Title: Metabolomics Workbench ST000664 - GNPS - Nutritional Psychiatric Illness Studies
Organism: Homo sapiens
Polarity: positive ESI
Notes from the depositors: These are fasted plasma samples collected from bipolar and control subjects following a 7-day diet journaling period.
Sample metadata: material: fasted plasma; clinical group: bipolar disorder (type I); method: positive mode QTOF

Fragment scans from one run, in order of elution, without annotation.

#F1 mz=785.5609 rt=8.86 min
725.5472:100; 184.0723:30; 665.5201:15; 323.2282:7; 664.5266:6; 663.5134:6; 665.5452:6; 726.5291:5; 324.2269:5; 723.5441:5; 724.5333:5; 768.5408:5; 768.6221:4; 282.2820:4; 767.6335:3; 389.3072:3; 341.2898:3; 726.4948:3; 325.2352:2

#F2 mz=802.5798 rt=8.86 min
427.2474:100; 359.3141:62; 341.3053:48; 184.0735:30; 483.3832:13; 267.2677:9; 785.5638:9; 185.0780:4; 784.6722:3; 285.2773:3; 749.4777:3; 575.4966:2; 179.0003:2

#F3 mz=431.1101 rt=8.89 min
237.0824:100; 195.0364:75; 116.9678:23; 431.1118:8; 134.9781:5

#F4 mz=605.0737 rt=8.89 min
217.0181:100; 411.0463:89; 605.0714:14; 217.0436:5; 587.0545:3; 588.3459:2

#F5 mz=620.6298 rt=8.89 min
620.6323:100; 602.6200:28; 266.2847:20; 354.3764:9; 284.2924:3; 618.6475:1; 268.3034:1; 603.6077:1; 254.2886:1

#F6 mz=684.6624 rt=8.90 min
59.0631:100; 607.5655:30; 60.0659:8; 341.3067:8; 579.5241:7; 410.3272:5; 411.3430:4; 384.3148:3; 551.4783:3; 385.3213:2

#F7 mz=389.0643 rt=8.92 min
195.0364:100; 116.9684:30; 371.0548:19; 389.0641:6; 134.9781:5; 152.9893:2

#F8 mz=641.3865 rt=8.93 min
607.5604:100; 341.3051:24; 606.5631:12; 606.5455:10; 389.0734:9; 371.0517:9; 608.5841:8; 195.0338:6; 253.0853:6; 371.0768:6; 565.0776:5; 565.0901:5; 623.6312:4; 340.2590:3; 641.3914:2; 608.6234:2; 605.6406:2; 340.3047:2; 339.2849:2

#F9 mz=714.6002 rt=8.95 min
679.5834:100; 88.0772:31; 607.5618:26; 608.5700:18; 369.3560:17; 341.3047:17; 413.3206:12; 89.0793:9; 267.2698:7; 697.5936:6; 608.5323:5; 648.5623:4; 654.5544:4; 441.3385:3; 509.4495:3; 469.3467:3; 643.5983:3; 90.0914:2; 654.5944:2; 367.3377:2; 608.5452:2

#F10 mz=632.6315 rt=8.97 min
632.6304:100; 264.2689:63; 614.6229:19; 282.2796:14; 252.2690:8; 602.6213:5; 368.3882:3; 630.6087:2

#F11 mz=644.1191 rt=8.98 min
608.5666:100; 609.5714:84; 342.3090:26; 341.3055:20; 343.3117:6; 607.5635:6; 626.5773:3

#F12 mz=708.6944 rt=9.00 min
708.6926:100; 59.0631:20; 575.5013:15; 435.3472:13; 411.3445:12; 632.6339:7; 409.3318:6; 603.5333:4; 609.6354:2; 264.2692:2; 706.4257:2; 650.6413:2; 437.3604:2; 521.4531:1; 463.3779:1; 547.4702:1; 649.5656:1; 263.2355:1; 648.5596:1; 672.6142:1

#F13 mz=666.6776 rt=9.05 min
648.6517:100; 666.6697:48; 279.2883:17; 278.2847:13; 369.3546:12; 630.6459:11; 280.2927:8; 297.3006:4; 59.0632:3

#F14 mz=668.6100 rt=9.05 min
633.5785:100; 369.3375:10; 339.2878:7; 650.6509:3

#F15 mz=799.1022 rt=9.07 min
411.0466:100; 217.0183:60; 605.0711:36; 799.1031:19; 587.0591:6; 393.0355:3

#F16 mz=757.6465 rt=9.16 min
757.6404:100; 184.0729:10; 675.6627:8; 59.0639:6; 672.6517:6; 195.0412:5; 674.6507:4; 721.5444:4; 740.5721:4; 607.5774:3; 722.5908:3; 653.5538:3; 552.4963:3; 722.6120:3; 675.6940:2; 699.4647:2; 381.1801:2; 675.6363:2; 740.6010:2; 698.5001:1; 647.5605:1; 642.5719:1

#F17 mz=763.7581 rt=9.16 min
646.6448:100; 664.6591:23; 763.7620:14; 264.2682:13; 628.6383:8; 184.0728:4; 278.2844:4; 59.0626:4; 647.5480:3

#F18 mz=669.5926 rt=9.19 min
669.5897:100; 59.0659:9; 634.5907:8; 369.3624:7; 634.5626:6; 651.6749:5; 651.6443:4; 651.7019:4; 329.2394:4; 370.3604:3; 279.0954:2; 195.0317:1

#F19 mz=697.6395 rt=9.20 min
582.5357:100; 370.3503:53; 59.0632:41; 580.5290:33; 680.4458:32; 679.6565:32; 340.2924:30; 582.5650:27; 579.5233:21; 679.7080:18; 661.6747:18; 339.2934:11; 592.5431:8; 579.5500:8; 537.4886:8; 369.3860:7; 370.3911:5; 494.4584:4; 381.3194:3

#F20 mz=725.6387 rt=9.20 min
725.6377:100; 59.0628:15; 100.1122:6; 542.4786:2; 101.1157:2; 665.5315:2; 666.4738:1; 723.3141:1; 325.2360:1; 723.2648:1; 83.0872:1; 195.0376:1; 666.4960:1; 666.5137:1; 323.2213:1; 542.4957:1; 369.3738:1

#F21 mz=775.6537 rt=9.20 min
775.6492:100; 715.4571:55; 59.0622:9; 445.2036:6; 184.0708:5; 463.2110:5; 715.4130:4; 495.4993:3; 758.6971:3; 733.4777:3; 185.0834:2; 658.6251:2; 494.4882:2; 463.2278:2; 717.5317:2; 676.6556:2; 671.5624:2; 311.2846:2; 387.0760:1; 732.5288:1; 716.4792:1; 317.8590:1

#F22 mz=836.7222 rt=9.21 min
836.7236:100; 537.4525:21; 563.4683:17; 549.4860:16; 591.4993:14; 565.4799:11; 819.6898:5; 577.5144:5; 523.4752:4; 184.0715:3; 517.4374:3; 521.4661:3; 653.6035:2; 777.5889:2; 776.5150:2; 716.4449:2; 551.4927:2; 833.9367:2; 776.6337:2; 777.5533:1; 619.5349:1; 621.4991:1

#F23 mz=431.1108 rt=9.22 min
237.0833:100; 195.0361:72; 116.9687:15; 431.1106:9; 134.9782:3; 152.9888:3

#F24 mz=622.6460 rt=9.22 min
622.6458:100; 604.6362:30; 268.3008:17; 354.3756:5; 371.0546:4; 286.3130:3; 254.2808:1; 309.2807:1; 282.2848:1; 264.2695:1; 605.5893:1; 429.1191:1; 620.6605:1

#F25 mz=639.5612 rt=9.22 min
622.3278:100; 339.2838:99; 369.3484:92; 604.5374:82; 604.5676:54; 621.6479:46; 622.5269:41; 507.3688:33; 268.2993:30; 445.2440:30; 369.3697:28; 621.5634:28; 581.3329:27; 544.4850:26; 340.2859:20; 581.3542:18; 566.2639:18; 510.1988:17; 501.3720:17; 445.3672:16; 195.0286:15; 217.0234:11

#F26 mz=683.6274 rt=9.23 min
683.6257:100; 59.0625:20; 370.3559:12; 369.3524:8; 648.5674:4; 368.3413:4; 385.3535:4; 666.5762:3; 367.3544:3; 648.6008:3; 367.3271:2; 579.5349:2; 665.6313:2; 386.3635:2; 386.3370:2; 666.4675:1; 623.3292:1; 666.4396:1; 610.3881:1; 412.3873:1; 259.2321:1; 315.2010:1

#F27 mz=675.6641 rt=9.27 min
640.6242:100; 360.3512:38; 642.2846:11; 675.6570:7; 642.4815:6; 658.6370:6; 642.0670:5; 642.6697:5; 641.6918:5; 638.5765:4; 281.2839:2; 641.9265:2

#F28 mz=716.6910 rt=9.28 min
716.6889:100; 59.0632:41; 714.4028:1; 699.5858:1

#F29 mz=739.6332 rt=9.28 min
739.6288:100; 680.6169:55; 681.6323:15; 681.5901:5; 704.5885:5; 59.0623:4; 722.5968:4; 439.3711:4; 522.4494:3; 520.4360:3; 640.6299:3; 577.5294:2; 441.3796:2; 548.4816:2; 492.4245:2; 549.4730:2; 493.4327:2; 494.4414:1; 440.3796:1; 451.3046:1; 442.3786:1; 721.6117:1

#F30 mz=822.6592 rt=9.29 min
822.6553:100; 762.6062:23; 599.4989:22; 527.4140:12; 525.3906:6; 523.3781:6; 523.4446:6; 493.3926:5; 549.4544:4; 601.5192:4; 537.4882:3; 763.5877:3; 577.5209:3; 518.4895:2; 680.6171:2; 184.0766:2; 382.3290:2; 641.6234:2; 628.6112:2; 551.4908:2; 499.3789:2; 549.4993:2
